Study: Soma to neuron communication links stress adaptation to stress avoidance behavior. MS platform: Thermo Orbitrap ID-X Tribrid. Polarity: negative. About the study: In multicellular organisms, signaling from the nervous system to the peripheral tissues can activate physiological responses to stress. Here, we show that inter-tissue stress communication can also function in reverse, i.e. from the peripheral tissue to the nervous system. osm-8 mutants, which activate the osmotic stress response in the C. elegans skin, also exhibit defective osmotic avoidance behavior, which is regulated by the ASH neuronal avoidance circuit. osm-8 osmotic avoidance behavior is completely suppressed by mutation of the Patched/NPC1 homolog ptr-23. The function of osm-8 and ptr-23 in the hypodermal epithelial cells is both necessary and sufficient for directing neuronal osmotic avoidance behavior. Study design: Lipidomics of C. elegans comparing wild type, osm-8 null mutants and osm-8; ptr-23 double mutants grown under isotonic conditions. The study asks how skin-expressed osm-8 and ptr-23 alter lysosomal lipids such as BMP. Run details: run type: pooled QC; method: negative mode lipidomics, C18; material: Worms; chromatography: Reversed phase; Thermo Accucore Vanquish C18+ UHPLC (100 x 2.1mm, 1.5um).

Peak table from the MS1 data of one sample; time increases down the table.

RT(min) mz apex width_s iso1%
18.91 764.6580 5.3e4 9 -
18.93 945.7386 6.2e4 20 -
18.93 369.1915 5.8e4 62 -
18.98 313.0784 4.6e5 6 -
18.98 711.6257 2.9e5 12 -
18.98 839.6252 2.0e5 5 -
18.98 297.0470 1.6e5 6 -
19.01 274.1376 5.5e4 140 -
19.01 387.2384 5.1e4 79 -
19.03 665.5722 3.4e5 6 61
19.06 1016.7670 4.4e5 8 78
19.06 465.4673 1.6e5 8 -
19.06 828.6475 1.6e5 11 77
19.06 479.4830 5.3e4 14 -
19.06 498.2189 4.8e4 21 -
19.06 391.2333 4.8e4 75 -
19.06 425.3268 4.7e4 73 -
19.08 811.7024 4.4e5 6 54
19.08 959.7534 2.0e5 8 49
19.08 709.5982 1.5e5 11 57
19.08 1030.7828 1.2e5 5 -
19.08 1495.9637 1.2e5 12 84
19.08 1004.7662 1.2e5 9 70
19.08 966.7505 1.2e5 8 68
19.08 666.6394 1.1e5 6 -
19.08 933.7383 1.1e5 8 -
19.08 387.0258 1.0e5 17 -
19.08 317.9765 9.3e4 44 -
19.08 766.4857 6.8e4 8 115
19.08 979.7556 5.5e4 6 -
19.08 316.9787 5.3e4 14 -
19.08 297.2070 4.9e4 79 -
19.08 283.2542 4.9e4 55 -
19.08 367.0384 4.9e4 17 -
19.11 968.7660 2.2e5 8 79
19.11 1046.6885 1.8e5 6 -
19.11 1018.6565 1.6e5 6 -
19.11 261.0978 7.3e4 125 -
19.11 917.7434 7.3e4 8 -
19.11 948.7577 7.0e4 23 -
